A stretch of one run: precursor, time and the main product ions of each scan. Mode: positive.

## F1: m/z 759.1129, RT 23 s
mz,norm. int.
121.066,38
122.068,3
138.091,15
622.030,100
623.032,14

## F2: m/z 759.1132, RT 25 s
mz,norm. int.
121.065,33
138.092,16
540.008,4
622.029,100
623.033,13

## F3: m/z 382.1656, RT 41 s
mz,norm. int.
84.961,5
138.022,7
152.058,9
156.034,8
166.061,3
174.045,8
184.029,100
185.030,8
192.056,6
202.039,96
203.045,5
220.050,38
221.054,3
283.097,19

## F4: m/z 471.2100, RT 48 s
mz,norm. int.
132.065,22
133.073,4
138.057,4
161.072,5
166.053,4
179.083,5
195.077,77
196.080,11
223.072,100
224.074,12
232.146,5
266.150,3
294.146,9
295.155,3

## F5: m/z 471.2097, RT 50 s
mz,norm. int.
122.059,5
132.067,10
149.074,4
161.070,5
166.052,5
195.077,55
196.079,12
213.086,4
223.072,100
224.073,15
232.145,5
294.144,9
322.139,6
323.139,3

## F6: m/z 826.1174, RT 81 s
mz,norm. int.
188.071,31
189.077,4
205.098,13
622.030,100
623.033,15
624.030,3

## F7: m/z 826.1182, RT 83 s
mz,norm. int.
188.071,41
189.072,4
205.099,16
622.031,100
623.035,27
624.031,6

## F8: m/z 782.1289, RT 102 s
mz,norm. int.
144.081,100
145.083,13
161.108,18
622.028,17

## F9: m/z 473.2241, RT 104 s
mz,norm. int.
116.071,10
144.081,4
161.072,4
195.076,73
196.079,8
213.089,7
215.136,5
223.071,100
224.074,22
232.141,6
294.143,14
322.140,12

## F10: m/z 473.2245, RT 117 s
mz,norm. int.
116.072,22
122.060,4
166.048,5
167.083,4
195.077,65
196.079,8
213.090,5
223.072,100
224.074,18
232.144,5
241.084,5
294.144,11
322.141,6

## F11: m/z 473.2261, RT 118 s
mz,norm. int.
116.071,15
195.077,58
196.083,5
213.087,8
223.072,100
224.075,13
232.146,6
294.144,12
295.149,3
322.139,8

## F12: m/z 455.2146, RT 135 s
mz,norm. int.
86.061,6
120.080,6
122.064,6
132.068,11
138.055,7
161.071,7
166.052,9
171.074,8
186.088,6
189.087,11
195.079,85
196.083,11
213.088,13
223.072,100
224.077,10
232.143,8
235.110,6
286.139,8

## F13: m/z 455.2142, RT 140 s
mz,norm. int.
116.072,13
161.071,3
195.077,71
196.080,7
223.072,100
224.076,14
294.147,10
322.141,5

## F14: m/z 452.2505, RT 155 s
mz,norm. int.
70.066,4
101.071,4
110.071,3
116.072,13
120.083,5
143.080,3
155.083,5
195.078,71
195.150,13
196.081,3
199.107,4
213.090,4
223.072,100
224.077,6
230.114,11
294.145,12
312.154,4
322.140,14

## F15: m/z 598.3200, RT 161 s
mz,norm. int.
70.066,9
115.086,4
127.087,11
155.083,62
156.081,4
172.106,5
173.094,9
189.088,25
199.106,5
214.119,8
226.156,25
229.152,4
244.092,5
254.151,34
255.150,6
256.161,6
283.178,11
285.196,7
311.172,100
312.172,15
313.186,7
364.231,4
382.247,56
383.246,16
410.240,71
411.246,14
440.213,4
598.317,41

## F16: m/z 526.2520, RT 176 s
mz,norm. int.
70.067,6
116.072,10
120.044,6
120.081,6
128.071,4
129.105,5
143.082,4
147.079,5
173.096,6
215.139,3
217.118,5
232.145,4
237.088,13
248.102,5
266.115,41
267.118,5
279.130,4
284.125,5
294.109,100
295.111,12
296.113,3
314.171,8
347.172,5
365.182,33
366.184,8
393.177,17
394.179,3
490.230,4

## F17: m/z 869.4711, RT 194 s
mz,norm. int.
171.077,6
173.091,11
188.106,9
189.088,20
242.151,9
270.146,22
327.166,35
344.190,12
398.241,41
399.243,7
412.254,10
426.236,81
427.240,21
483.258,8
497.312,13
525.301,31
526.306,7
554.336,6
582.324,28
583.330,12
614.313,49
615.320,18
653.397,20
654.395,6
681.393,100
682.396,33
683.392,8
869.470,76

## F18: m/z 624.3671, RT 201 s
mz,norm. int.
477.990,4
540.006,11
558.016,4
622.029,100

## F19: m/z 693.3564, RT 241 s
mz,norm. int.
148.004,33
169.132,7
178.103,5
205.100,5
209.131,14
215.138,6
229.094,7
328.224,7
333.229,12
334.225,5
351.233,19
368.160,6
373.214,12
391.221,7
409.236,64
410.234,18
425.272,16
426.278,12
476.252,32
477.251,10
478.239,6
494.258,13
498.230,31
512.263,13
516.234,11
534.250,100
535.248,31
571.289,11

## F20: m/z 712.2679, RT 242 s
mz,norm. int.
86.098,5
136.075,4
143.079,4
173.128,12
201.129,11
229.120,6
255.065,17
263.141,4
274.040,13
277.048,3
281.105,3
282.109,3
283.045,12
305.112,3
311.030,3
403.075,3
409.231,8
420.041,4
534.243,10
535.256,6
550.218,65
551.225,28
552.224,4
568.226,8
569.232,4
712.266,100

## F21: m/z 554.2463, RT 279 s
mz,norm. int.
136.077,3
148.003,9
484.253,3
518.222,3
536.235,14
537.235,5
551.350,4
554.245,100

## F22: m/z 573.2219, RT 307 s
mz,norm. int.
133.102,4
136.077,14
142.940,8
145.100,6
165.056,10
165.087,4
166.087,18
171.120,4
182.081,35
197.134,6
209.132,8
211.154,4
227.146,6
227.182,6
241.196,5
264.126,5
283.057,14
319.240,18
337.253,33
338.260,12
408.211,4
448.140,100
449.141,26
518.329,43
519.333,20
536.345,5
571.260,9

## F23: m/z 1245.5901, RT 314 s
mz,norm. int.
109.030,22
127.040,5
139.042,4
141.018,5
169.051,100
170.052,8
193.158,4
201.166,7
211.063,8
219.176,5
271.079,14
272.088,4
331.103,48
332.105,4
421.346,7
439.360,23
457.367,20
458.374,3
597.374,5
615.392,6
729.423,3

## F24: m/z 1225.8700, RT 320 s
mz,norm. int.
355.264,56
356.268,14
373.275,100
374.278,27
375.281,4
391.286,8
799.573,8
800.576,4
817.582,27
818.586,15
819.590,4

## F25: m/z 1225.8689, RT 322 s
mz,norm. int.
355.264,61
356.268,15
373.275,100
374.278,26
375.283,4
391.285,7
799.572,7
800.578,3
817.582,20
818.584,10
819.588,3

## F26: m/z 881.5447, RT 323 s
mz,norm. int.
337.256,4
339.269,4
355.264,100
356.267,25
357.280,54
358.283,12
373.275,57
374.278,16
375.286,4

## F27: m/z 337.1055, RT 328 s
mz,norm. int.
120.084,5
121.089,6
124.076,10
160.042,4
177.004,4
180.103,100
181.106,15
198.039,4
204.035,31
206.050,10
210.043,5
222.043,16
224.052,7
232.148,5
240.057,20
241.055,6
258.068,5
329.121,13
330.120,4

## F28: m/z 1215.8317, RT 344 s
mz,norm. int.
805.530,3
823.539,100
824.543,49
825.547,15

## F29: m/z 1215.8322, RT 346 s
mz,norm. int.
413.259,4
435.251,37
436.249,10
819.511,63
820.514,66
821.519,100
822.526,42
823.531,24
824.535,6
825.528,31
826.530,16
827.538,4

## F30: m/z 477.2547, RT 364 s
mz,norm. int.
145.099,5
374.198,5
395.230,27
413.235,33
414.239,8
415.284,48
416.284,36
417.282,7
431.246,100
432.245,13
433.255,7
433.293,9
437.266,7
438.270,6
449.257,71
450.263,37
451.262,6
467.266,27
468.267,6

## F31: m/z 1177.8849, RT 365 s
mz,norm. int.
339.269,7
357.280,100
358.283,30
359.286,4
375.290,21
376.293,6
767.582,4
785.592,19
786.596,10

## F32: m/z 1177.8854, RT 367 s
mz,norm. int.
339.269,7
357.280,100
358.283,29
359.286,4
375.290,20
376.294,5
767.582,3
785.593,16
786.596,9

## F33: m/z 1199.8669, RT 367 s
mz,norm. int.
413.268,3
415.283,100
416.287,26
417.290,4
433.294,14
434.297,3
807.575,18
808.578,10

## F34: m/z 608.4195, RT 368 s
mz,norm. int.
161.133,5
189.163,3
215.180,3
221.157,6
235.170,3
243.212,4
247.169,6
275.202,6
321.257,4
339.270,4
357.279,100
358.283,27
359.286,4
403.268,4
410.259,4
411.266,3
413.232,7
429.233,13
430.239,4
431.248,36
432.254,9
447.244,21
448.247,5
449.260,36
450.261,8
465.256,4
467.267,14
468.274,4

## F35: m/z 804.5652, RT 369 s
mz,norm. int.
357.281,12
358.282,5
413.267,72
414.269,18
415.282,100
416.287,17
433.293,16

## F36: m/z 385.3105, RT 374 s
mz,norm. int.
69.069,3
85.029,100
95.086,4
119.087,4
137.134,4
144.102,17
149.131,3
151.146,4
183.118,6
185.132,7
227.178,3
239.181,3
253.198,3
283.242,5
327.254,24
328.255,4
365.318,6
367.299,6

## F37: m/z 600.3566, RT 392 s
mz,norm. int.
559.330,27
560.333,12
577.342,100
578.346,37
579.345,7
595.353,39
596.353,14

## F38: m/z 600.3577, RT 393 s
mz,norm. int.
559.332,29
560.335,10
577.340,100
578.344,35
579.339,7
585.327,3
595.356,40
596.353,15
597.361,4

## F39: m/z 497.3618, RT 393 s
mz,norm. int.
95.083,6
109.102,5
111.083,5
121.102,6
123.115,6
133.102,8
135.116,6
147.120,9
149.135,8
161.134,7
163.147,9
189.164,12
191.179,6
201.166,11
203.183,5
215.182,5
219.177,9
227.178,7
263.201,6
299.238,6
409.211,12
421.344,12
427.211,15
439.350,7
445.222,21
446.227,8
457.362,9
497.359,100

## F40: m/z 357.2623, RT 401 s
mz,norm. int.
161.137,5
357.263,100

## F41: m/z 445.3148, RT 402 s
mz,norm. int.
353.179,3
365.140,3
402.197,13
403.208,4
419.178,3
420.211,17
421.213,4
437.194,4
445.314,100

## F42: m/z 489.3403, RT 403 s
mz,norm. int.
109.029,4
127.041,5
327.037,5
401.175,6
419.181,12
437.190,3
489.339,100

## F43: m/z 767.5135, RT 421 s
mz,norm. int.
462.273,3
767.513,100

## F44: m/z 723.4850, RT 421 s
mz,norm. int.
301.142,3
723.487,100

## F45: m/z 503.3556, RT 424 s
mz,norm. int.
397.240,10
415.252,29
416.256,5
433.260,23
434.265,6
451.270,25
452.274,6
503.356,100

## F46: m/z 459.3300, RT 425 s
mz,norm. int.
397.248,5
415.256,6
433.261,5
457.331,35
459.330,100

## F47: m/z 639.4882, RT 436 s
mz,norm. int.
321.211,13
322.215,3
339.222,87
340.227,14
341.217,3
345.236,3
357.233,100
358.238,21
375.243,44
376.245,9
639.485,27

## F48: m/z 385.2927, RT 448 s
mz,norm. int.
199.161,5
297.297,6
311.300,7
324.330,5
385.293,100

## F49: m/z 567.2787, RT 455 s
mz,norm. int.
215.129,4
567.281,100

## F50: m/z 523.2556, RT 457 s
mz,norm. int.
522.595,17
523.154,5
523.256,100

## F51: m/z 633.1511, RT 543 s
mz,norm. int.
73.047,2
149.047,1
207.035,1
223.064,5
224.066,3
225.059,4
227.040,2
266.997,1
268.997,1
281.051,3
283.263,2
285.011,3
286.009,1
287.010,2
299.062,3
300.063,2
301.059,3
355.071,5
356.073,4
357.068,9
358.071,2
360.025,1
361.029,1
371.101,1
372.101,1
373.102,1
431.089,1
633.150,100

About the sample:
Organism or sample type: Acinonyx jubatus
Acquired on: maXis
Sample: material: feces; method: C18 UHPLC, maXis Q-TOF, positive mode; extract: 50% methanol; treatment: beef-only diet
Project: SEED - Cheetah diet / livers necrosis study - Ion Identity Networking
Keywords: cheetah, liver, diet, food, fecal
Repository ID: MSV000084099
